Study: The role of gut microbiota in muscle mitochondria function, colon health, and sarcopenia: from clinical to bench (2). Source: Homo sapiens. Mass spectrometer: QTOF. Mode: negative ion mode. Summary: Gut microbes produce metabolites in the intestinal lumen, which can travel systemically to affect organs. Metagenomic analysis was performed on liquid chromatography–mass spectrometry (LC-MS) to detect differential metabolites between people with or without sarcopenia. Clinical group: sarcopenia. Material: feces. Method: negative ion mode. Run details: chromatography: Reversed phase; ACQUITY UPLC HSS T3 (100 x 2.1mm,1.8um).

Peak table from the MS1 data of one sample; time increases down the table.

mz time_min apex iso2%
486.121 2.48 5.8e2 -
548.111 2.48 4.3e2 -
407.134 2.48 3.7e2 -
291.988 2.48 3.4e2 -
484.204 2.48 3.2e2 -
88.041 2.49 4.8e2 -
347.112 2.49 4.7e2 -
410.108 2.49 4.1e2 -
491.139 2.49 3.6e2 -
165.913 2.49 3.5e2 -
384.935 2.49 2.8e2 -
498.145 2.49 1.4e3 -
179.057 2.49 1.1e3 -
471.123 2.49 9.9e2 -
350.072 2.49 8.2e2 -
411.941 2.49 7.4e2 -
447.917 2.49 7.4e2 -
449.915 2.49 6.6e2 -
89.025 2.49 4.3e2 -
413.938 2.49 4.2e2 -
145.862 2.49 3.6e2 -
222.830 2.49 3.3e2 -
424.109 2.49 3.3e2 -
289.092 2.49 3.2e2 -
378.118 2.49 3.1e2 -
393.893 2.49 3.0e2 -
473.125 2.50 3.6e2 -
269.915 2.52 1.2e3 -
258.051 2.52 5.8e2 -
127.040 2.52 5.5e2 -
167.035 2.52 4.5e2 -
307.889 2.53 8.8e2 -
305.891 2.53 8.7e2 -
83.051 2.53 7.7e2 -
271.912 2.53 7.4e2 -
172.098 2.53 5.7e2 -
181.050 2.53 3.9e2 -
365.134 2.53 3.4e2 -
321.062 2.53 3.3e2 -
144.045 2.54 7.9e2 -
267.051 2.54 5.2e2 -
188.035 2.54 3.8e2 -
287.060 2.56 9.1e2 -
201.077 2.56 7.8e2 -
229.118 2.56 5.4e2 -
301.213 2.56 4.7e2 -
123.045 2.56 4.6e2 -
484.204 2.58 4.8e2 -
187.098 2.59 6.7e2 -
281.114 2.59 6.4e2 -
264.087 2.59 5.2e2 -
491.138 2.59 2.9e2 -
189.076 2.60 1.4e3 -
195.069 2.60 8.3e2 -
387.018 2.60 5.0e2 -
289.092 2.60 4.8e2 -
384.212 2.60 4.7e2 -
137.024 2.60 3.4e2 -
179.841 2.60 2.8e2 -
209.067 2.61 1.1e3 -
168.007 2.62 2.9e2 -
323.077 2.63 4.9e2 -
243.171 2.63 4.4e2 -
97.961 2.63 3.2e2 -
461.126 2.63 2.9e2 -
399.099 2.63 4.8e2 -
183.031 2.63 4.3e2 -
232.975 2.63 3.4e2 -
195.933 2.63 2.7e2 -
207.089 2.64 9.9e2 -
433.160 2.64 7.5e2 -
384.933 2.64 2.7e2 -
983.990 2.64 2.7e2 -
169.014 2.65 3.6e2 -
189.858 2.66 4.7e2 -
154.014 2.67 1.2e3 -
267.090 2.67 1.1e3 -
121.029 2.67 6.2e2 -
145.862 2.67 4.6e2 -
224.826 2.67 3.8e2 -
496.129 2.67 3.7e2 -
371.042 2.68 3.7e2 -
257.090 2.68 8.0e2 -
169.077 2.69 5.0e2 -
239.103 2.71 8.1e2 -
201.077 2.72 4.6e2 -
124.891 2.72 4.0e2 -
145.051 2.73 9.4e2 -
116.929 2.73 2.9e2 -
179.841 2.73 3.5e2 -
316.151 2.74 3.8e2 -
203.092 2.75 6.4e2 -
213.076 2.75 3.1e2 -
94.031 2.76 4.3e2 -
165.912 2.76 3.9e2 -
196.062 2.76 3.7e2 -
243.171 2.77 9.8e2 -
377.087 2.77 4.0e2 -
220.846 2.77 2.9e2 -
265.046 2.78 3.3e2 -
141.016 2.78 2.6e2 -
515.245 2.78 6.2e2 -
177.845 2.78 4.0e2 -
199.098 2.80 3.6e2 -
433.113 2.81 6.7e2 -
165.020 2.81 5.4e2 -
365.134 2.81 5.1e2 -
468.208 2.81 4.6e2 -
343.198 2.81 4.0e2 -
201.802 2.81 3.8e2 -
194.045 2.82 8.9e2 -
121.029 2.82 7.9e2 -
59.015 2.82 3.6e2 -
145.051 2.83 7.9e2 -
316.187 2.83 5.1e2 -
227.056 2.83 4.8e2 -
213.076 2.83 3.3e2 -
223.062 2.83 1.1e3 -
170.884 2.83 4.8e2 -
101.061 2.83 4.7e2 -
208.062 2.83 3.5e2 -
185.082 2.83 3.0e2 -
224.058 2.84 4.7e2 -
239.056 2.85 9.2e2 -
123.033 2.85 8.8e2 -
344.884 2.85 6.3e2 -
342.887 2.85 5.8e2 -
123.045 2.85 5.1e2 -
201.077 2.85 4.1e2 -
245.093 2.86 6.0e2 -
222.830 2.86 4.2e2 -
300.192 2.86 4.1e2 -
285.089 2.87 1.1e3 -
358.197 2.87 4.8e2 -
381.165 2.87 4.6e2 -
113.061 2.87 3.9e2 -
286.176 2.87 3.8e2 -
187.098 2.87 3.7e2 -
257.103 2.88 1.3e3 -
345.148 2.89 7.7e2 -
504.175 2.89 3.8e2 -
981.016 2.89 3.3e2 -
209.949 2.90 5.5e2 -
97.961 2.91 4.9e2 -
983.990 2.91 2.4e2 -
514.893 2.92 2.5e2 -
263.056 2.94 9.0e2 -
145.863 2.94 3.6e2 -
59.015 2.94 3.0e2 -
170.082 2.95 3.8e2 -
385.112 2.95 3.8e2 -
384.934 2.95 2.9e2 -
251.056 2.96 5.7e2 -
419.133 2.96 4.8e2 -
455.097 2.96 4.2e2 -
210.900 2.96 3.7e2 -
124.891 2.96 3.2e2 -
375.144 2.96 3.1e2 -
206.046 2.97 8.7e2 -
477.103 2.97 6.7e2 -
201.077 2.98 7.9e2 -
119.018 2.98 6.4e2 -
197.903 2.98 2.6e2 -
557.204 2.98 6.2e2 -
201.802 2.98 3.5e2 -
158.847 2.98 2.7e2 -
222.830 2.99 3.6e2 -
181.014 3.01 8.2e2 -
243.172 3.01 7.0e2 -
271.918 3.01 5.9e2 -
307.085 3.02 1.1e3 -
309.891 3.02 8.8e2 -
137.025 3.03 4.1e2 -
153.019 3.03 3.6e2 -
82.071 3.03 6.6e2 -
241.041 3.03 5.1e2 -
385.954 3.03 4.4e2 -
230.103 3.04 1.3e3 -
203.092 3.04 1.3e3 -
268.059 3.04 8.6e2 -
261.088 3.04 7.0e2 -
347.918 3.04 7.0e2 -
303.032 3.04 6.4e2 -
265.084 3.04 4.9e2 -
419.098 3.04 4.5e2 -
404.134 3.04 2.9e2 -
383.182 3.05 9.2e2 -
116.929 3.05 2.9e2 -
361.095 3.06 8.6e2 -
379.102 3.06 4.8e2 -
403.934 3.06 3.8e2 -
371.043 3.06 3.1e2 -
419.134 3.07 6.4e2 -
363.118 3.07 6.3e2 -
211.061 3.07 3.7e2 -
243.087 3.08 8.1e2 -
289.071 3.08 6.4e2 -
197.082 3.08 5.8e2 -
243.123 3.08 4.3e2 -
379.150 3.08 4.2e2 -
